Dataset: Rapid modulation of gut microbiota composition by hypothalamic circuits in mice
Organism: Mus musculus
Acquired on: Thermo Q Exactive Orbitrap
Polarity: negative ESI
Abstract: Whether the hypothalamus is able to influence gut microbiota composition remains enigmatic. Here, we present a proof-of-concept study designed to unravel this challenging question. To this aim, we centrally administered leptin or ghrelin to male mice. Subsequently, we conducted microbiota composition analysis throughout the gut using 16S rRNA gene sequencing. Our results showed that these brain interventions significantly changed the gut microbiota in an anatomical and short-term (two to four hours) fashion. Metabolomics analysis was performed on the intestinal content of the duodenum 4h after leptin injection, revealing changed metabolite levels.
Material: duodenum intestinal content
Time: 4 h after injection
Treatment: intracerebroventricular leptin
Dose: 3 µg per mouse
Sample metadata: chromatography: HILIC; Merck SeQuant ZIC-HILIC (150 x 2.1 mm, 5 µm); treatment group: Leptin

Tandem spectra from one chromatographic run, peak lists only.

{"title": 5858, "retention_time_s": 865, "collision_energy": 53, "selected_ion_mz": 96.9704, "productMz": [76.9665,78.9594,79.9577], "y": [2.39,100.00,17.88]}

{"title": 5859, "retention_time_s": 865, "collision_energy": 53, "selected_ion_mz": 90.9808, "productMz": [55.4364,62.4380,62.8514,72.3759,88.9509], "y": [83.54,92.29,95.36,94.73,100.00]}

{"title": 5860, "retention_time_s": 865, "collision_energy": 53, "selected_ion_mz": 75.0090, "productMz": [75.0090], "y": [100.00]}

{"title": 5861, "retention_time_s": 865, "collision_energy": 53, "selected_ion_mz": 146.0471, "productMz": [53.0574,56.9159,59.0825,61.9884,91.9944,102.0577,140.1619], "y": [38.92,34.79,35.62,40.55,100.00,57.91,48.73]}

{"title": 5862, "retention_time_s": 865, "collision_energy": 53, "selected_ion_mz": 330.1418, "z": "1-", "productMz": [50.0580,61.9882,73.9033,182.9487,234.9250,312.1824], "y": [25.05,100.00,29.27,39.26,34.50,34.84]}

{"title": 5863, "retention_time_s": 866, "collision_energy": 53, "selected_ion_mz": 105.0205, "productMz": [59.0138,59.2218,70.3746,91.9928], "y": [100.00,22.81,28.54,86.23]}

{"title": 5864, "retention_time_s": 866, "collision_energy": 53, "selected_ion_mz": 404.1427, "productMz": [52.4159,62.8293,78.5706,79.8531,82.6938,83.6901,91.9891,95.5729,106.7096,128.7310,130.5166,133.4492,221.9014], "y": [37.60,30.05,36.21,33.50,31.62,32.01,100.00,32.57,39.06,36.91,36.74,44.73,34.79]}

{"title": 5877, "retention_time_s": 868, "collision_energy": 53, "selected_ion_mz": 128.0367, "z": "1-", "productMz": [61.4913,70.2233,77.1329,91.9921,122.8663,128.0368], "y": [4.26,4.49,4.21,7.61,4.58,100.00]}

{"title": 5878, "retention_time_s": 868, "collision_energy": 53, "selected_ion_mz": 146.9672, "productMz": [61.9883,91.9904], "y": [100.00,2.65]}

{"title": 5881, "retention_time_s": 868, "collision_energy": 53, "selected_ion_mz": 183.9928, "productMz": [65.9900,68.9959,69.9994,91.9913,103.0128,113.9903,160.8973,164.0515], "y": [11.43,100.00,55.22,29.17,16.71,32.13,16.44,13.76]}

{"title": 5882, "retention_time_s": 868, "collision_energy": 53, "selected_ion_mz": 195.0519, "productMz": [59.0138,62.9167,75.0091,91.9921], "y": [51.56,37.65,83.84,100.00]}

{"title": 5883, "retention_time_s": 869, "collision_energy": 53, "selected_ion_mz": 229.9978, "productMz": [68.9958,69.9994,79.0030,172.2249], "y": [100.00,35.94,13.40,16.98]}

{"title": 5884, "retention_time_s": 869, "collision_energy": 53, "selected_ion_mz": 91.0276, "productMz": [55.4339,57.7819,62.2746,69.5782,85.6440], "y": [89.45,95.02,81.40,98.54,100.00]}

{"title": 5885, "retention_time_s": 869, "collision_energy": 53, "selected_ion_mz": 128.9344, "productMz": [51.7359,83.2401,84.9436,85.3536,91.9887,91.9939], "y": [36.55,34.67,100.00,38.18,68.99,65.77]}

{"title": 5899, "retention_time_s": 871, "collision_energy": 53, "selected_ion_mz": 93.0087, "productMz": [59.5395,72.2692,93.0101], "y": [72.46,79.79,100.00]}

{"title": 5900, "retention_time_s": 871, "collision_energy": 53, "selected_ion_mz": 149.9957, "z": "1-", "productMz": [77.3920,91.9933,93.3369,149.9953], "y": [70.51,100.00,65.87,71.88]}

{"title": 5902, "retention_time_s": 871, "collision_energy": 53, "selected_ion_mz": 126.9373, "productMz": [50.0094,52.0363,82.9466,91.9919], "y": [13.84,13.43,100.00,31.86]}

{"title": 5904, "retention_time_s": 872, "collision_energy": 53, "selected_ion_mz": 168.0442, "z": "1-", "productMz": [69.7452,78.9595,86.6914,88.9950,91.9900], "y": [7.13,100.00,6.25,6.48,7.52]}

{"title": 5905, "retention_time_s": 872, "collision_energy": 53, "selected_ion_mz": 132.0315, "productMz": [50.9945,55.9829,79.0863,91.9910], "y": [68.16,67.58,77.34,100.00]}

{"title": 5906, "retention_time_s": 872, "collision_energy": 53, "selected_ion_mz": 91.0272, "productMz": [60.1355,77.0526,88.1431], "y": [99.27,93.75,100.00]}

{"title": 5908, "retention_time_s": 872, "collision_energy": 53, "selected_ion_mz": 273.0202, "productMz": [68.9959,68.9997,91.9877,91.9930,266.1863], "y": [100.00,39.62,64.11,92.87,42.99]}

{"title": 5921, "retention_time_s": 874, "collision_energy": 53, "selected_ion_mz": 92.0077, "productMz": [51.8637,65.1927,72.6456,72.7097,75.5814], "y": [93.46,94.97,88.87,93.70,100.00]}

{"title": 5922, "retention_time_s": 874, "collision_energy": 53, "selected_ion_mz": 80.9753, "productMz": [50.2575,58.8579,72.8062,77.7527], "y": [84.28,97.51,83.69,100.00]}

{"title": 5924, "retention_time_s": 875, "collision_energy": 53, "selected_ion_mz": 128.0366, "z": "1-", "productMz": [54.4624,59.1747,67.4358,77.6341,78.0686,84.9437,91.3315,91.9910], "y": [26.86,26.44,26.51,27.05,28.25,100.00,34.06,38.13]}

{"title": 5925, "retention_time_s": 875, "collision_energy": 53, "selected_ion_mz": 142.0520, "productMz": [50.8986,51.0723,55.3615,59.7117,64.4379,67.0388,69.1776,130.5974], "y": [74.02,86.04,83.35,86.47,83.59,95.26,85.01,100.00]}

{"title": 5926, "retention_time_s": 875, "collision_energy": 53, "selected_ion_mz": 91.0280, "productMz": [51.1730,53.7594,55.4382,60.0141,64.3320,75.7165,76.7285], "y": [83.54,77.29,78.22,72.41,82.03,95.70,100.00]}

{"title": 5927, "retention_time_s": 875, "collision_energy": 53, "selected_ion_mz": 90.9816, "productMz": [55.1188,57.9662,73.3710,77.8402,89.1378], "y": [95.17,96.58,86.47,96.09,100.00]}

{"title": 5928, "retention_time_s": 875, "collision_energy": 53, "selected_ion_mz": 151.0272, "productMz": [50.6494,54.0798,57.8263,61.2364,65.6548,74.1765,91.2461,104.0945,151.0280], "y": [43.97,39.14,42.65,42.36,41.70,39.99,44.53,47.07,100.00]}

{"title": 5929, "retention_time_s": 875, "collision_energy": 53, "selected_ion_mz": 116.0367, "productMz": [51.8101,75.4089,75.8671,76.0072,91.9910], "y": [60.11,83.40,75.68,61.62,100.00]}

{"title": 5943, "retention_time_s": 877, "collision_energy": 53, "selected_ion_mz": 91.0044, "productMz": [51.3576,51.8031,73.1557,79.4296,86.6943], "y": [68.60,83.79,81.54,86.87,100.00]}

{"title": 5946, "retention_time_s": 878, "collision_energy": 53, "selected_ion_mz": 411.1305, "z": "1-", "productMz": [51.0655,62.9847,78.9595,91.0028,91.9920,120.0772], "y": [6.57,7.15,100.00,6.79,10.64,6.71]}

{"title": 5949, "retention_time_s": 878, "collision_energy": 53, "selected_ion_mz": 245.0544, "productMz": [61.9883,91.9906,99.9560,123.0254], "y": [100.00,15.64,12.98,13.18]}

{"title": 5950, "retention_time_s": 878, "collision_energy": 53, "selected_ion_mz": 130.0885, "productMz": [64.0641,66.3003,88.0412], "y": [69.19,66.94,100.00]}

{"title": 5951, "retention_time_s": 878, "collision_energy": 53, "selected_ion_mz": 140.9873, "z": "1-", "productMz": [65.4377,91.9929,112.1031,124.8748,128.7521], "y": [45.26,100.00,56.49,54.83,64.65]}

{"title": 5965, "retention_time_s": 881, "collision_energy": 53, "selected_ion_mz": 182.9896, "productMz": [68.9959,112.9872], "y": [100.00,23.05]}

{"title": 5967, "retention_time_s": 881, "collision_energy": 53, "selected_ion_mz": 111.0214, "productMz": [78.9598,91.9919,97.0659,111.0215], "y": [66.80,92.68,57.52,100.00]}

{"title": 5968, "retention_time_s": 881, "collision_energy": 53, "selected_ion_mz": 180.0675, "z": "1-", "productMz": [51.9811,91.9908,106.1075,140.0132], "y": [38.87,100.00,46.36,51.12]}

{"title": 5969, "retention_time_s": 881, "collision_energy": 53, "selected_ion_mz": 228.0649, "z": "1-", "productMz": [61.9337,68.9959,69.9993,78.9594,112.9871,113.9906,131.1640,166.0191,167.9537,174.1678], "y": [15.47,100.00,29.91,25.59,30.27,23.57,15.44,22.20,18.51,17.46]}

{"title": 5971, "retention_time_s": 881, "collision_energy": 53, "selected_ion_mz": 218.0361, "productMz": [55.7046,60.7741,74.7294,78.9594,80.8546,91.9910,93.4618,103.1115,130.7194], "y": [20.34,19.63,21.07,81.84,21.48,100.00,22.33,22.12,22.40]}

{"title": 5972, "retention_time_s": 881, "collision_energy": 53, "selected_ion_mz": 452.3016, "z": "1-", "productMz": [79.9878,82.0197,91.9906,350.0585,356.3919], "y": [71.00,85.11,100.00,89.94,91.36]}

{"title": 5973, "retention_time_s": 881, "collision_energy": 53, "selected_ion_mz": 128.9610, "productMz": [59.8956,66.0332,84.9438,111.9756,112.0485,122.0538], "y": [35.52,38.82,100.00,45.09,46.36,42.99]}

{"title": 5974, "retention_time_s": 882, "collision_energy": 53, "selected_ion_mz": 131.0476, "productMz": [52.1744,58.4622,60.0467,74.5978,99.7154,127.5160], "y": [81.79,90.77,84.23,88.48,95.80,100.00]}

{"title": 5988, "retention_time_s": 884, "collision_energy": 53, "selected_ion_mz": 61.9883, "productMz": [61.9884], "y": [100.00]}

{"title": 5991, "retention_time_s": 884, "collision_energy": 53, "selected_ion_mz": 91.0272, "productMz": [57.1699,71.5972,79.3899], "y": [72.56,100.00,79.00]}

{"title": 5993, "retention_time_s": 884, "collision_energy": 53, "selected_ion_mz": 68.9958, "productMz": [50.3755,54.8437,62.8216,63.4456,64.6050], "y": [87.32,87.79,93.19,85.59,100.00]}

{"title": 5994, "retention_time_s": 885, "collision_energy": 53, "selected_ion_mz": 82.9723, "productMz": [53.9520,57.3918,63.0762], "y": [100.00,89.31,78.47]}

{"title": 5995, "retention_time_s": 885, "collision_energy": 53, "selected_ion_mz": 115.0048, "productMz": [84.2039,91.1019,91.9915,92.1456,102.8181], "y": [78.22,100.00,92.97,77.05,74.02]}

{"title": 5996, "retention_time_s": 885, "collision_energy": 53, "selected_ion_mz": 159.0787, "productMz": [57.9395,58.2731,64.4816,77.7762,91.9913,97.3491,109.4582], "y": [52.10,52.78,53.08,56.93,100.00,65.23,56.30]}

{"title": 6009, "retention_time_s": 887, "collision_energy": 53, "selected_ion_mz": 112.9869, "productMz": [68.9958,112.9873], "y": [100.00,4.12]}

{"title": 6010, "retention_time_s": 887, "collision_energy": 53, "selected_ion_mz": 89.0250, "productMz": [53.2477,65.6314,66.7647,71.0141,85.1720,89.0251], "y": [1.57,1.77,1.43,2.56,1.97,100.00]}

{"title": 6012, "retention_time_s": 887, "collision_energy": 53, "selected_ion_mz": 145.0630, "productMz": [64.5775,89.3624,90.7035,101.0738,124.6289], "y": [75.24,81.30,94.73,100.00,91.65]}
